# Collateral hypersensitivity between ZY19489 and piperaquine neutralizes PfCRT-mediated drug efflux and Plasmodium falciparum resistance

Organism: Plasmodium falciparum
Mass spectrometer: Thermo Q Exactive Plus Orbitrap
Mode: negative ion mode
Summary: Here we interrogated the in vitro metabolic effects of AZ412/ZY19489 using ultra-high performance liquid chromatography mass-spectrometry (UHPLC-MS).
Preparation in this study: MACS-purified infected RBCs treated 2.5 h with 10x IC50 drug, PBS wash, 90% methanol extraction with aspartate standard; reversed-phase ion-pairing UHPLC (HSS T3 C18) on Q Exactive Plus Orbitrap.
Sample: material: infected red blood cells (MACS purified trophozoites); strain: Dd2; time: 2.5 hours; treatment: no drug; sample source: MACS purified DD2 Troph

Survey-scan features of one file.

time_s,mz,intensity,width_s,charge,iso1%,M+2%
1160,320.187,1.2e5,85,-,-,-
1160,537.392,1.1e5,6,-,-,-
1160,688.951,1.0e5,4,-,-,-
1160,578.418,9.1e4,5,-,-,-
1160,402.250,8.3e4,9,-,-,-
1160,406.243,8.1e4,9,-,-,-
1160,265.145,8.0e4,9,-,-,-
1160,279.172,7.2e4,10,-,-,-
1160,382.297,6.8e4,5,-,-,-
1161,314.234,4.3e5,9,1,18,-
1161,316.250,2.5e5,6,-,-,-
1161,336.303,2.4e5,5,-,-,-
1161,334.180,2.4e5,10,-,-,-
1161,382.308,1.9e5,5,-,-,-
1161,446.014,1.7e5,5,-,-,-
1161,352.190,1.6e5,6,-,-,-
1161,390.212,1.1e5,5,-,-,-
1161,422.364,9.6e4,5,-,-,-
1161,304.156,9.6e4,13,-,-,-
1161,388.227,9.4e4,15,-,-,-
1161,799.226,9.4e4,10,-,-,-
1161,582.486,7.6e4,3,-,-,-
1161,538.386,7.4e4,5,-,-,-
1161,541.386,6.7e4,4,-,-,-
1161,460.030,4.4e5,5,-,-,-
1161,391.978,3.0e5,5,-,-,-
1161,435.985,1.1e5,4,-,-,-
1162,339.302,4.7e5,9,-,-,-
1162,288.218,3.1e5,5,-,-,-
1162,285.219,2.5e5,20,-,-,-
1162,376.235,2.3e5,6,-,-,-
1162,351.230,1.9e5,43,-,-,-
1162,381.248,1.5e5,6,-,-,-
1162,459.033,1.3e5,3,-,-,-
1162,393.975,1.1e5,4,-,-,-
1162,444.054,1.0e5,4,-,-,-
1162,344.224,7.7e4,3,-,-,-
1162,552.402,7.7e4,6,-,-,-
1162,593.418,7.4e4,4,-,-,-
1162,357.240,5.2e5,12,1,22,-
1162,311.975,4.3e5,5,-,-,-
1162,279.208,3.6e5,8,1,20,-
1162,362.217,2.3e5,6,-,-,-
1162,333.177,1.5e5,9,-,-,-
1162,283.203,1.2e5,23,-,-,-
1162,798.724,1.1e5,10,-,-,-
1162,595.397,9.1e4,3,-,-,-
1162,333.196,8.9e4,15,-,-,-
1162,553.386,6.9e4,3,-,-,-
1162,581.418,6.7e4,4,-,-,-
1163,355.225,6.2e5,11,1,19,-
1163,286.203,5.4e5,23,1,16,-
1163,331.180,4.8e5,9,-,-,-
1163,372.240,3.1e5,17,-,-,-
1163,251.177,2.7e5,5,-,-,-
1163,346.203,1.6e5,23,-,-,-
1163,337.214,1.4e5,54,-,-,-
1163,592.397,1.3e5,3,-,-,-
1163,424.355,1.1e5,9,-,-,-
1163,361.221,1.1e5,9,-,-,-
1163,372.220,1.1e5,5,-,-,-
1163,427.354,1.0e5,15,-,-,-
1163,378.193,9.4e4,19,-,-,-
1163,412.290,9.2e4,18,-,-,-
1163,429.207,7.9e4,2,-,-,-
1163,323.271,7.8e4,3,-,-,-
1163,473.396,7.0e4,9,-,-,-
1163,358.199,6.7e4,6,-,-,-
1164,402.212,6.0e5,5,1,15,-
1164,330.229,5.5e5,22,1,18,-
1164,385.308,3.6e5,8,1,23,-
1164,315.193,3.0e5,5,-,-,-
1164,401.215,2.7e5,6,-,-,-
1164,457.402,2.5e5,7,1,26,-
1164,334.203,1.9e5,36,-,-,-
1164,318.229,1.7e5,11,-,-,-
1164,309.171,1.7e5,8,-,-,-
1164,415.231,1.1e5,7,-,-,-
1164,606.413,1.0e5,5,-,-,-
1164,266.164,1.0e5,3,-,-,-
1164,310.239,9.1e4,10,-,-,-
1164,430.204,8.3e4,4,-,-,-
1164,306.045,7.4e4,32,-,-,-
1164,593.382,6.9e4,3,-,-,-
1164,358.204,6.7e4,2,-,-,-
1165,366.229,6.0e5,18,1,21,-
1165,372.251,4.6e5,6,1,20,13
1165,258.208,1.9e5,6,-,-,-
1165,345.196,1.9e5,6,-,-,-
1165,377.245,1.3e5,19,-,-,-
1165,364.261,1.0e5,5,-,-,-
1165,321.255,9.3e4,5,-,-,-
1165,467.350,9.0e4,18,-,-,-
1165,307.203,8.7e4,41,-,-,-
1165,283.156,8.3e4,4,-,-,-
1165,333.255,7.6e4,8,-,-,-
1165,447.287,7.4e4,13,-,-,-
1165,652.601,7.1e4,3,-,-,-
1165,264.034,7.1e4,54,-,-,-
1165,414.287,7.0e4,5,-,-,-
1166,313.250,3.9e5,5,1,19,-
1166,423.323,3.6e5,9,1,29,-
1166,313.214,3.4e5,29,1,17,-
1166,349.227,3.2e5,5,-,-,-
1166,381.240,2.3e5,36,-,-,-
1166,622.518,1.6e5,4,-,-,-
1166,368.209,1.3e5,50,-,-,-
1166,645.461,9.6e4,3,-,-,-
1166,351.224,9.1e4,4,-,-,-
1166,366.248,9.0e4,42,-,-,-
1166,337.209,8.5e4,4,-,-,-
1166,375.243,7.7e4,4,-,-,-
1166,371.219,6.8e4,13,-,-,-
1166,373.312,2.2e5,7,-,-,-
1166,417.319,1.7e5,7,-,-,-
1166,394.294,1.6e5,7,-,-,-
1166,347.211,8.9e4,10,-,-,-
1166,358.260,8.3e4,9,-,-,-
1166,279.161,8.2e4,15,-,-,-
1166,334.186,7.7e4,3,-,-,-
1166,438.250,7.5e4,16,-,-,-
1167,373.263,3.8e5,5,1,22,32
1167,418.316,3.6e5,7,1,21,-
1167,411.262,3.4e5,5,-,-,-
1167,459.270,3.4e5,5,1,20,-
1167,311.235,2.7e5,35,-,-,-
1167,413.339,1.7e5,10,-,-,-
1167,426.323,1.5e5,6,-,-,-
1167,360.259,1.1e5,7,-,-,-
1167,661.565,9.9e4,3,-,-,-
1167,400.282,9.8e4,7,-,-,-
1167,251.129,8.7e4,5,-,-,-
1167,313.166,8.1e4,6,-,-,-
1168,702.519,3.1e5,3,1,46,-
1168,315.266,3.0e5,6,-,-,-
1168,428.313,2.7e5,11,1,24,-
1168,697.540,2.3e5,3,1,43,-
1168,458.274,1.5e5,5,-,-,-
1168,319.216,1.4e5,10,-,-,-
1168,482.283,1.1e5,5,-,-,-
1168,481.286,8.9e4,3,-,-,-
1168,435.250,8.0e4,31,-,-,-
1168,332.271,1.7e5,6,-,-,-
1168,268.228,1.6e5,5,-,-,-
1168,659.476,1.6e5,5,1,41,-
1168,575.419,1.0e5,3,-,-,-
1168,337.287,8.8e4,7,-,-,-
1168,405.240,7.4e4,31,-,-,-
1169,636.460,2.2e5,4,-,-,-
1169,277.145,1.8e5,9,-,-,-
1169,448.327,1.5e5,7,-,-,-
1169,401.266,1.1e5,18,-,-,-
1169,467.230,9.7e4,3,-,-,-
1169,447.330,9.0e4,3,-,-,-
1169,395.365,8.7e4,18,-,-,-
1169,481.365,8.3e4,15,-,-,-
1169,539.407,7.6e4,3,-,-,-
1169,631.482,7.6e4,2,-,-,-
1169,423.360,6.8e4,4,-,-,-
1169,726.496,2.7e5,4,1,51,-
1169,346.239,2.7e5,8,-,-,-
1169,595.506,2.3e5,5,1,39,-
1169,509.360,2.3e5,6,1,30,-
1169,329.217,2.0e5,35,-,-,-
1169,582.486,1.8e5,4,-,-,-
1169,623.440,1.7e5,3,-,-,-
1169,404.245,1.4e5,13,-,-,-
1169,322.276,1.4e5,7,-,-,-
1169,559.376,1.3e5,3,-,-,-
1169,580.397,1.2e5,3,-,-,-
1169,455.386,1.1e5,14,-,-,-
1169,593.418,1.0e5,4,-,-,-
1169,345.154,9.2e4,3,-,-,-
1169,377.258,8.2e4,7,-,-,-
1169,580.434,6.8e4,3,-,-,-
1170,329.209,4.4e5,5,1,17,-
1170,330.193,1.7e5,6,-,-,-
1170,332.183,1.6e5,5,-,-,-
1170,552.402,1.4e5,3,-,-,-
1170,496.340,1.4e5,5,-,-,-
1170,400.290,1.0e5,13,-,-,-
1170,546.355,9.7e4,3,-,-,-
1170,690.366,9.0e4,2,-,-,-
1170,345.203,8.8e4,4,-,-,-
1170,293.224,7.8e4,13,-,-,-
1170,329.198,7.1e4,3,-,-,-
1170,464.302,6.7e4,8,-,-,-
1170,459.203,5.1e5,5,1,28,-
1170,293.188,3.5e5,5,-,-,-
1170,406.224,1.7e5,8,-,-,-
1170,353.198,1.1e5,4,-,-,-
1170,348.195,1.1e5,15,-,-,-
1170,396.218,9.9e4,4,-,-,-
1170,368.292,9.8e4,8,-,-,-
1170,640.350,8.4e4,3,-,-,-
1170,465.298,8.1e4,12,-,-,-
1171,389.258,5.5e5,7,1,21,33
1171,316.250,5.2e5,5,1,19,-
1171,409.271,3.5e5,13,1,23,-
1171,318.172,3.4e5,9,1,24,-
1171,494.970,3.2e5,4,-,-,-
1171,449.174,2.3e5,5,1,26,34
1171,333.219,2.1e5,6,-,-,-
1171,276.197,1.5e5,6,-,-,-
1171,256.228,1.1e5,5,-,-,-
1171,738.948,1.1e5,4,-,-,-
1171,391.225,8.8e4,23,-,-,-
1171,369.247,8.4e4,10,-,-,-
1171,620.429,8.0e4,3,-,-,-
1172,327.237,2.5e5,6,-,-,-
1172,416.277,1.7e5,5,-,-,-
1172,479.386,1.1e5,7,-,-,-
1172,509.396,6.8e4,5,-,-,-
1172,302.234,3.0e5,7,1,19,-
1172,456.259,8.3e4,4,-,-,-
1173,306.208,4.7e5,5,1,20,-
1173,439.355,3.3e5,8,1,26,-
1173,382.224,2.3e5,38,-,-,-
1173,753.257,1.6e5,5,-,-,-
1173,630.366,1.3e5,3,-,-,-
1173,499.376,1.3e5,5,-,-,-
1173,279.172,1.2e5,5,-,-,-
1173,424.235,1.2e5,46,-,-,-
1173,951.258,1.1e5,5,-,-,-
1173,302.190,1.0e5,5,-,-,-
1173,420.223,9.2e4,3,-,-,-
1173,483.381,8.1e4,5,-,-,-
1173,356.264,7.7e4,4,-,-,-
1173,278.213,7.2e4,7,-,-,-
1173,386.211,7.0e4,4,-,-,-
1173,486.355,7.0e4,2,-,-,-
1173,322.186,3.6e5,4,-,-,-
1173,250.145,3.4e5,7,-,-,-
1173,363.230,2.7e5,10,-,-,-
1173,395.328,2.5e5,6,1,28,-
1173,294.219,2.1e5,4,-,-,-
1173,321.189,1.7e5,5,-,-,-
1173,379.224,1.7e5,25,-,-,-
1173,283.239,1.5e5,7,-,-,-
1173,317.224,1.5e5,5,-,-,-
1173,480.345,1.3e5,10,-,-,-
1173,412.235,8.8e4,43,-,-,-
1173,328.250,8.6e4,5,-,-,-
1174,405.253,7.9e4,6,-,-,-
1174,324.195,7.3e4,2,-,-,-
1174,405.259,7.1e4,3,-,-,-
1174,360.240,6.1e5,8,1,21,9
1174,449.151,5.8e5,5,1,21,-
1174,325.250,5.5e5,5,1,19,-
1174,288.218,4.2e5,5,1,19,-
1174,364.214,4.0e5,25,1,20,-
1174,268.156,2.4e5,6,-,-,-
1174,336.195,1.6e5,5,-,-,-
1174,301.206,1.6e5,4,-,-,-
1174,309.171,1.5e5,4,-,-,-
1174,346.224,1.5e5,15,-,-,-
1174,317.201,1.1e5,4,-,-,-
1174,357.248,8.7e4,7,-,-,-
1174,426.298,7.9e4,3,-,-,-
1174,443.313,7.7e4,8,-,-,-
1174,409.235,7.2e4,41,-,-,-
1175,391.274,4.6e5,5,1,23,29
1175,378.229,3.9e5,23,1,17,-
1175,346.260,2.7e5,6,-,-,-
1175,349.214,1.9e5,5,-,-,-
1175,362.218,1.8e5,5,-,-,-
1175,418.293,1.2e5,4,-,-,-
1175,420.240,1.2e5,52,-,-,-
1175,298.239,9.4e4,18,-,-,-
1175,406.243,9.0e4,9,-,-,-
1175,356.200,8.7e4,3,-,-,-
1175,361.214,8.7e4,33,-,-,-
1175,361.221,8.2e4,4,-,-,-
1175,281.249,7.0e4,14,-,-,-
1176,592.543,2.3e5,4,1,34,-
1176,367.304,1.5e5,8,-,-,-
1176,367.247,3.4e5,2,-,-,-
1176,609.522,2.8e5,5,1,31,-
1176,647.538,2.5e5,4,1,45,-
1176,544.287,2.0e5,6,-,-,-
1176,583.506,1.3e5,2,-,-,-
1176,607.506,1.2e5,6,-,-,-
1176,608.538,1.1e5,3,-,-,-
1177,723.565,2.8e5,5,1,56,-
1177,716.535,2.2e5,4,-,-,-
1177,625.517,2.1e5,5,1,39,-
1177,422.295,2.1e5,6,-,-,-
1177,362.284,1.2e5,5,-,-,-
1177,675.603,9.9e4,3,-,-,-
1177,718.503,9.7e4,5,-,-,-
1177,433.335,9.1e4,6,-,-,-
1177,555.475,8.4e4,5,-,-,-
1177,357.277,6.4e5,6,1,25,-
1177,576.402,2.9e5,4,1,35,-
1177,386.328,2.5e5,6,-,-,-
1177,668.486,2.5e5,5,1,44,-
1177,721.550,1.9e5,5,-,-,-
1177,688.492,1.5e5,5,-,-,-
1177,649.554,1.3e5,4,-,-,-
1177,663.471,1.3e5,7,-,-,-
1177,624.460,1.3e5,4,-,-,-
1177,648.460,1.3e5,6,-,-,-
1177,499.284,1.0e5,5,-,-,-
1177,425.230,9.8e4,5,-,-,-
1177,333.232,9.2e4,5,-,-,-
1177,465.237,9.2e4,3,-,-,-
1177,709.513,8.9e4,3,-,-,-
1177,594.413,8.5e4,3,-,-,-
1177,405.234,7.8e4,3,-,-,-
1177,707.496,7.6e4,3,-,-,-
1177,372.312,7.2e4,4,-,-,-
1177,467.186,6.7e4,3,-,-,-
1177,431.274,6.7e4,3,-,-,-
1178,344.224,5.7e5,7,1,27,-
1178,667.502,5.4e5,5,1,36,-
1178,501.277,5.3e5,5,1,19,-
1178,449.264,4.3e5,6,1,24,-
1178,430.256,4.1e5,5,-,-,-
1178,408.310,3.9e5,7,1,22,-
1178,666.471,3.6e5,5,1,47,-
1178,500.281,3.5e5,5,-,-,-
1178,471.293,3.5e5,5,-,-,-
1178,690.508,2.6e5,4,-,-,-
1178,757.511,2.5e5,3,1,47,-
1178,403.237,2.2e5,6,-,-,-
1178,545.283,2.0e5,5,-,-,-
1178,637.454,1.9e5,6,1,35,-
1178,665.523,1.7e5,3,-,-,-
1178,716.557,1.6e5,4,-,-,-
1178,593.527,1.5e5,4,-,-,-
1178,543.225,1.4e5,5,-,-,-
1178,611.538,1.3e5,5,-,-,-
1178,487.301,1.3e5,5,-,-,-
1178,663.507,1.1e5,3,-,-,-
1178,515.292,1.1e5,3,-,-,-
1178,772.549,9.8e4,2,-,-,-
1178,692.486,9.4e4,3,-,-,-
1178,694.575,9.3e4,3,-,-,-
1178,526.495,9.3e4,4,-,-,-
1178,565.207,8.3e4,3,-,-,-
1178,429.278,8.3e4,4,-,-,-
1178,402.340,8.2e4,3,-,-,-
1178,656.486,8.2e4,3,-,-,-
1178,664.455,7.8e4,5,-,-,-
1178,678.472,7.2e4,2,-,-,-
1178,398.211,4.3e5,6,1,30,31
1178,652.492,3.4e5,5,1,34,-
1178,260.187,2.9e5,6,-,-,-
1178,336.291,2.7e5,6,-,-,-
1178,568.434,1.7e5,3,-,-,-
1178,719.534,1.6e5,5,1,45,-
1178,634.481,1.5e5,5,-,-,-
1178,527.480,1.1e5,2,-,-,-
1178,665.486,1.1e5,5,-,-,-
1178,675.533,9.4e4,3,-,-,-
1178,331.216,7.8e4,3,-,-,-
1178,680.596,7.3e4,5,-,-,-
1179,703.539,4.0e5,5,1,45,-
1179,636.460,1.7e5,6,-,-,-
1179,299.271,1.4e5,6,-,-,-
1179,377.208,1.0e5,5,-,-,-
1179,371.327,9.7e4,7,-,-,-
1179,274.182,7.5e4,6,-,-,-
1180,359.292,4.2e5,7,1,22,-
1180,384.195,2.4e5,6,-,-,-
1180,461.182,1.3e5,5,-,-,-
1180,386.192,7.8e4,4,-,-,-
1180,302.189,7.6e4,2,-,-,-
1180,364.261,7.0e4,9,-,-,-
1180,358.224,4.1e5,44,-,-,-
1180,441.407,1.7e5,5,-,-,-
1180,257.176,1.3e5,6,-,-,-
1180,484.412,9.5e4,4,-,-,-
1180,717.517,7.5e4,4,-,-,-
1180,316.192,7.0e4,8,-,-,-
1181,365.245,4.4e5,51,-,-,-
1181,263.213,3.2e5,5,-,-,-
1181,265.192,3.1e5,10,-,-,-
1181,304.192,1.5e5,8,-,-,-
1181,782.711,1.1e5,7,2,102,-
1181,385.271,6.5e5,18,-,-,-
1181,323.235,4.1e5,6,1,21,-
1181,262.181,3.3e5,10,-,-,-
1181,636.533,2.4e5,6,1,38,-
1181,384.276,2.2e5,6,-,-,-
1181,404.227,1.7e5,5,-,-,-
1181,608.429,1.5e5,4,-,-,-
1181,359.212,1.5e5,5,-,-,-
1181,301.250,1.5e5,8,-,-,-
1181,415.282,1.4e5,58,-,-,-
1181,430.301,9.5e4,5,-,-,-
1181,375.229,9.2e4,40,-,-,-
1181,426.323,9.0e4,6,-,-,-
1181,396.323,7.1e4,5,-,-,-
1181,469.438,7.1e4,9,-,-,-
1181,336.182,6.9e4,6,-,-,-
1182,355.225,6.3e5,6,1,17,16
1182,280.180,4.2e5,4,-,-,-
1182,410.339,3.6e5,5,1,21,-
1182,401.303,2.5e5,21,-,-,-
